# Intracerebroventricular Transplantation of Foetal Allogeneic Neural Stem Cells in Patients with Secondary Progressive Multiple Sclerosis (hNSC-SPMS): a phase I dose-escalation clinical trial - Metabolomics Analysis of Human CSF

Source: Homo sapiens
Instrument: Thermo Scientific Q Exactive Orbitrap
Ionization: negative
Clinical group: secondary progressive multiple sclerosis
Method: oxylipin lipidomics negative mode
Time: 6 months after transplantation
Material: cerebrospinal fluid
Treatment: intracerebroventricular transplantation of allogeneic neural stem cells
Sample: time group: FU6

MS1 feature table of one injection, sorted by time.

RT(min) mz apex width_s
1.37 198.9359 2.2e4 12
1.37 744.1412 2.1e4 11
1.37 155.9506 2.0e4 5
1.37 206.9723 4.2e4 68
1.37 152.9036 2.0e4 12
1.37 271.2282 2.0e4 4
1.38 234.1247 4.0e4 63
1.39 178.9771 1.5e5 68
1.39 152.9776 5.3e4 70
1.39 307.8562 2.4e4 15
1.39 155.8924 2.4e4 33
1.39 391.0733 2.1e4 2
1.40 146.9377 1.6e5 66
1.40 233.9466 3.2e4 62
1.41 235.9261 1.3e5 67
1.41 281.9502 2.1e4 14
1.41 323.8848 2.1e4 5
1.41 102.9475 5.1e4 70
1.41 320.8866 1.9e4 5
1.42 188.9486 3.6e4 66
1.42 189.0075 3.6e4 28
1.42 231.9315 3.1e4 145
1.42 231.9675 2.2e4 9
1.43 181.8968 3.2e4 69
1.43 310.8546 2.6e4 12
1.43 154.9953 2.2e4 10
1.43 153.1024 7.3e4 74
1.43 249.9783 2.7e4 25
1.44 236.1404 4.5e4 68
1.44 144.9584 4.1e4 66
1.44 194.9238 3.5e4 76
1.44 197.1291 2.0e4 8
1.45 182.0816 4.0e4 88
1.45 184.0973 3.2e4 60
1.45 225.1242 3.0e4 63
1.45 271.2282 2.0e4 13
1.45 180.9119 2.0e4 10
1.45 146.0238 4.9e4 9
1.47 108.0442 6.9e4 66
1.47 154.0864 6.0e4 147
1.47 139.0866 2.7e4 76
1.47 158.0351 2.1e4 3
1.47 149.0711 1.4e5 72
1.47 140.0707 1.2e5 93
1.47 302.9957 4.7e4 6
1.48 357.9485 6.1e4 7
1.48 315.9489 5.8e4 7
1.48 136.8934 4.2e4 11
1.48 284.9556 2.9e4 6
1.49 411.9590 1.7e5 7
1.49 329.9535 1.1e5 7
1.49 300.9996 5.1e4 6
1.49 327.8621 2.2e4 7
1.49 118.9316 2.1e4 11
1.49 275.0008 2.1e4 3
1.49 214.0246 2.1e4 3
1.49 312.9510 1.4e5 6
1.49 311.9429 1.3e5 7
1.49 167.0194 1.1e5 7
1.49 355.9690 4.1e4 6
1.49 403.9722 3.5e4 7
1.49 207.1135 3.4e4 67
1.49 328.9950 3.0e4 6
1.49 302.9220 2.5e4 4
1.49 190.9492 2.2e4 3
1.49 164.0709 2.1e4 8
1.49 185.0424 1.9e4 7
1.50 213.0253 2.0e5 6
1.50 301.9140 4.7e4 7
1.50 479.9705 4.0e4 5
1.50 255.9528 3.5e4 6
1.50 283.9479 3.1e4 5
1.50 347.9196 2.4e4 5
1.50 215.1286 2.2e4 2
1.50 155.0705 2.0e4 10
1.51 329.8590 2.0e4 6
1.51 155.0817 1.4e5 72
1.51 169.0975 7.1e4 72
1.51 193.0977 4.2e4 68
1.51 209.1291 2.9e4 77
1.51 211.1085 2.9e4 62
1.51 263.1517 2.3e4 22
1.51 180.9233 2.3e4 18
1.51 237.1244 2.0e4 3
1.52 163.0869 7.8e4 68
1.52 291.8846 3.3e4 23
1.52 122.0600 2.4e4 38
1.52 250.1561 2.3e4 18
1.52 237.1357 2.3e4 7
1.53 127.0866 2.2e5 65
1.53 584.1389 2.0e4 15
1.53 500.0905 2.0e4 7
1.53 151.0867 5.8e4 68
1.53 210.1245 3.5e4 63
1.53 256.1304 2.5e4 38
1.54 179.0819 6.9e4 67
1.54 175.9588 2.3e4 27
1.55 152.9036 2.2e4 16
1.55 286.9699 2.0e4 16
1.55 167.0818 1.0e5 69
1.55 105.0445 7.7e4 72
1.55 129.0658 4.0e4 56
1.55 223.1086 2.5e4 36
1.55 246.1249 2.3e4 12
1.55 266.1513 2.3e4 14
1.56 222.1246 5.0e4 65
1.56 198.0880 4.8e4 63
1.56 190.9492 2.2e4 6
1.56 135.0190 2.0e4 8
1.56 447.0827 2.0e4 3
1.57 160.8411 2.4e4 17
1.57 125.0709 2.1e5 66
1.58 132.0444 2.6e4 71
1.59 114.0741 2.4e4 10
1.60 131.0703 1.5e5 19
1.60 232.1091 3.4e4 60
1.60 310.8546 3.0e4 24
1.60 241.8922 2.1e4 9
1.60 156.0769 2.1e4 24
1.61 150.0551 3.2e4 68
1.61 238.1197 2.8e4 53
1.61 202.9645 2.3e4 6
1.61 155.9019 2.1e4 40
1.61 239.1401 2.1e4 7
1.61 207.9308 1.3e5 64
1.61 140.0819 3.0e4 61
1.61 307.8561 2.8e4 21
1.61 197.9019 2.4e4 20
1.62 168.1135 5.2e4 63
1.62 162.8383 2.3e4 13
1.62 297.9011 2.3e4 8
1.62 283.2646 2.0e4 3
1.63 177.0663 3.6e4 65
1.63 131.0431 2.2e4 13
1.63 141.0547 2.0e4 15
1.64 104.0421 2.7e4 47
1.64 195.0883 2.5e4 25
1.65 145.9298 4.0e4 68
1.65 136.8933 3.9e4 3
1.65 159.8930 7.0e4 148
1.66 196.8942 3.8e4 73
1.66 185.0925 3.1e4 61
1.66 365.8881 2.3e4 5
1.67 172.0972 3.0e4 28
1.67 199.1083 2.2e4 19
1.67 181.0613 2.2e4 21
1.67 181.0976 7.8e4 73
1.67 152.0820 4.3e4 65
1.67 224.1039 3.5e4 63
1.67 128.0706 3.2e4 73
1.67 136.0394 2.9e4 76
1.67 112.9980 2.6e4 80
1.67 116.0341 2.5e4 27
1.67 149.0540 2.0e4 3
1.67 155.0705 1.9e4 9
1.68 187.0065 1.2e5 13
1.68 191.0821 3.6e4 67
1.69 183.0769 6.7e4 67
1.69 124.0393 6.3e4 67
1.69 171.0768 3.9e4 63
1.69 137.0710 2.0e5 73
1.69 143.0816 3.6e4 57
1.69 252.1355 2.4e4 38
1.69 250.1199 2.2e4 24
1.69 249.0996 2.0e4 9
1.70 119.0337 7.5e4 20
1.70 146.0813 3.7e4 55
1.70 210.0881 3.7e4 63
1.70 156.0658 3.3e4 67
1.70 151.0697 3.1e4 56
1.70 202.1080 3.0e4 62
1.70 174.0773 2.7e4 24
1.70 135.0190 2.2e4 8
1.70 208.0724 2.0e4 8
1.70 182.0929 8.6e4 66
1.70 179.9356 7.5e4 52
1.70 236.1041 4.5e4 63
1.70 222.0883 3.9e4 65
1.70 136.8933 3.4e4 2
1.70 141.0295 2.7e4 41
1.70 163.0506 2.5e4 22
1.70 198.9359 2.3e4 19
1.70 263.1153 2.0e4 17
1.71 196.1087 6.2e4 65
1.71 151.0392 3.7e4 13
1.71 117.0447 2.7e4 57
1.71 149.0347 2.7e4 27
1.71 176.0459 2.4e4 23
1.71 177.1026 2.4e4 26
1.71 196.0723 2.3e4 23
1.71 596.0106 2.0e4 14
1.72 197.0927 6.0e4 67
1.72 111.0551 5.6e4 72
1.72 239.9030 5.2e4 57
1.72 170.0928 4.3e4 64
1.72 161.0712 3.7e4 67
1.72 204.0775 3.6e4 63
1.72 190.0617 3.2e4 30
1.72 207.1247 2.4e4 27
1.72 136.0157 2.1e4 6
1.72 189.0076 2.0e4 2
1.72 184.0621 2.0e4 4
1.72 138.0550 1.2e5 67
1.72 135.0553 9.4e4 67
1.72 208.1088 8.2e4 65
1.72 241.1194 3.8e4 67
1.72 218.0933 3.8e4 62
1.72 212.1038 3.1e4 56
1.72 186.0667 2.5e4 24
1.72 271.2282 2.0e4 5
1.73 153.0661 1.1e5 67
1.73 157.0611 4.4e4 65
1.73 205.0727 3.5e4 27
1.73 251.1151 2.9e4 35
1.73 123.9453 2.3e4 13
1.73 231.9675 2.2e4 19
1.74 248.1406 3.1e4 66
1.74 205.0979 2.8e4 64
1.74 227.1038 2.0e4 2
1.74 264.1356 2.0e4 6
1.74 247.1201 5.5e4 65
1.74 195.0771 3.4e4 62
1.74 183.9122 3.1e4 47
1.74 223.1198 2.8e4 36
1.75 233.1043 5.3e4 63
1.75 209.1041 3.0e4 62
1.75 237.0992 2.6e4 22
1.75 257.9137 2.5e4 35
1.75 281.9501 2.4e4 35
1.75 158.0351 2.3e4 23
1.75 431.1237 2.0e4 2
1.75 164.0709 2.0e4 14
1.75 202.9644 1.9e4 7
1.76 220.1090 6.8e4 66
1.76 136.8927 3.5e4 6
1.76 138.0298 3.2e4 29
1.76 272.1158 2.0e4 10
1.76 137.0457 2.7e4 25
1.76 160.0872 2.3e4 28
1.76 297.9009 2.1e4 4
1.77 192.0773 7.0e4 65
1.77 196.9714 2.2e4 3
1.77 156.0769 2.0e4 7
1.78 191.9467 4.4e4 122
1.78 164.9304 3.7e4 36
1.78 229.0687 2.5e4 17
1.78 281.9684 2.0e4 6
1.78 223.1086 2.0e4 3
1.79 123.0552 2.2e5 74
1.79 194.0930 1.2e5 65
1.79 147.0554 7.6e4 69
1.79 188.0824 6.9e4 67
1.79 253.9552 5.9e4 67
1.79 119.0603 5.7e4 67
1.79 207.0884 4.6e4 63
1.79 245.1042 4.0e4 66
1.79 158.0715 3.6e4 36
1.79 249.1357 3.5e4 61
1.79 150.0299 3.3e4 32
1.79 260.1155 3.0e4 27
1.79 129.0448 3.0e4 50
1.79 129.0295 2.3e4 16
1.79 237.1357 2.2e4 6
1.79 181.0721 2.1e4 8
1.80 164.0821 1.8e5 69
1.80 171.0669 1.2e5 31
1.80 166.0978 1.1e5 67
1.80 235.9444 1.1e5 69
1.80 206.0931 9.5e4 66
1.80 138.0662 8.5e4 68
1.80 147.9202 7.8e4 116
1.80 221.1042 6.1e4 64
1.80 131.0604 4.6e4 69
1.80 231.0883 3.2e4 37
1.80 118.9651 2.9e4 55
1.80 214.0733 2.8e4 19
1.80 242.1046 2.6e4 25
1.80 213.0884 2.3e4 18
1.80 169.0504 2.2e4 42
1.80 327.9742 2.0e4 6
1.80 246.0999 2.0e4 9
1.80 134.0713 4.8e4 67
1.80 172.0509 3.2e4 27
1.80 309.8567 2.3e4 17
1.80 114.0741 2.0e4 4
1.81 192.1137 4.4e4 65
1.81 274.1315 2.5e4 28
1.81 188.0572 2.2e4 9
1.81 283.2647 2.1e4 4
1.82 179.1012 5.1e4 63
1.82 165.0774 4.0e4 65
1.82 190.0729 3.2e4 28
1.82 135.0665 2.8e4 30
1.82 184.0621 2.3e4 10
1.82 202.0982 5.8e4 67
1.82 228.0889 2.8e4 28
1.83 232.1202 3.7e4 19
1.83 217.0727 2.2e4 14
1.84 149.9359 1.2e5 135
1.84 147.0667 1.2e5 34
1.84 193.9262 1.0e5 76
1.84 122.0712 3.0e4 60
1.84 180.1136 2.8e4 53
1.84 132.0556 2.4e5 66
1.84 131.0354 1.6e5 29
1.84 107.0351 1.3e5 27
1.84 191.0933 1.1e5 66
1.84 206.0819 3.4e4 3
1.84 270.1363 2.3e4 5
1.84 200.0825 2.3e4 6
1.85 124.0505 2.0e5 68
1.85 203.0934 1.1e5 65
1.85 205.1091 1.0e5 64
1.85 190.0980 9.3e4 67
1.85 110.0428 3.2e4 67
1.85 199.0620 3.1e4 19
1.85 210.0781 2.5e4 10
1.85 103.0136 2.4e4 11
1.85 212.0936 2.3e4 19
1.86 146.9603 1.7e5 74
1.86 121.0508 1.5e5 29
1.86 159.0668 1.3e5 36
1.86 176.0823 1.1e5 67
1.86 133.0510 1.1e5 28
1.86 146.0714 9.1e4 67
1.86 186.0779 6.1e4 27
1.86 256.1206 2.9e4 27
1.86 226.0067 2.7e4 3
1.86 160.0619 2.3e4 8
1.86 187.9411 2.3e4 132
1.86 262.1312 2.2e4 4
1.86 225.0074 2.0e5 4
1.86 144.0557 7.8e4 67
1.86 229.1092 7.1e4 38
1.86 235.1200 5.3e4 65
1.86 176.0922 4.3e4 64
1.86 108.0555 2.9e4 29
1.86 200.0935 2.9e4 27
1.86 204.0887 2.8e4 31
1.86 196.9714 2.2e4 9
1.86 162.0777 2.1e4 6
1.87 132.9223 7.5e4 81
1.87 204.1139 5.3e4 65
1.87 136.8935 4.2e4 77
1.87 259.1200 3.3e4 64
1.87 165.0548 2.6e4 7
1.87 323.8846 2.3e4 99
1.88 217.1092 1.0e5 65
1.88 244.1204 4.1e4 33
1.88 219.1249 3.6e4 61
1.88 258.1361 2.5e4 20
1.88 198.0780 3.6e4 26
1.88 218.1044 2.8e4 36
1.88 147.0289 2.1e4 32
1.89 230.1045 3.9e4 34
1.89 114.0741 2.0e4 27
1.89 161.0825 4.7e4 20
1.89 193.1090 3.9e4 62
1.89 255.0877 3.3e4 5
1.90 215.0930 7.0e4 83
1.90 154.0976 4.2e4 66
1.90 231.1249 4.1e4 64
1.90 213.0772 3.4e4 48
1.90 275.1516 2.6e4 58
1.90 207.1246 2.2e4 7
1.90 214.0982 2.1e4 5
1.90 151.0392 2.0e4 4
1.91 140.0581 3.2e4 66
1.91 121.0589 2.7e4 39
1.91 175.8609 2.4e4 26
1.91 171.9461 2.3e4 63
1.91 154.9273 2.0e4 37
1.91 147.9566 3.5e4 80
1.91 118.9315 2.5e4 92
1.91 250.1561 2.1e4 7
1.91 209.8222 2.0e4 14
1.92 310.8545 2.3e4 9
1.93 174.8632 2.6e4 32
1.93 243.0181 5.6e4 4
1.93 152.9672 2.2e4 2
1.93 263.1517 2.1e4 15
1.94 157.0861 2.4e5 7
1.94 190.9493 2.5e4 39
1.95 200.1288 8.5e4 3
1.95 295.0284 5.7e4 4
1.95 144.9224 4.7e4 89
1.95 225.0739 3.8e4 6
1.95 137.8913 2.0e4 18
1.95 131.0354 8.3e4 3
1.95 178.9932 2.0e4 12
1.96 261.1355 4.2e4 47
1.96 258.1713 2.1e4 4
1.96 237.1358 2.0e4 4
1.97 118.9257 8.5e4 58
1.97 117.0591 2.6e4 6
1.98 223.3757 2.1e4 11
1.98 239.4452 2.0e4 4
1.99 127.0389 3.6e4 96
1.99 148.9791 3.1e4 56
1.99 179.0343 2.3e4 2
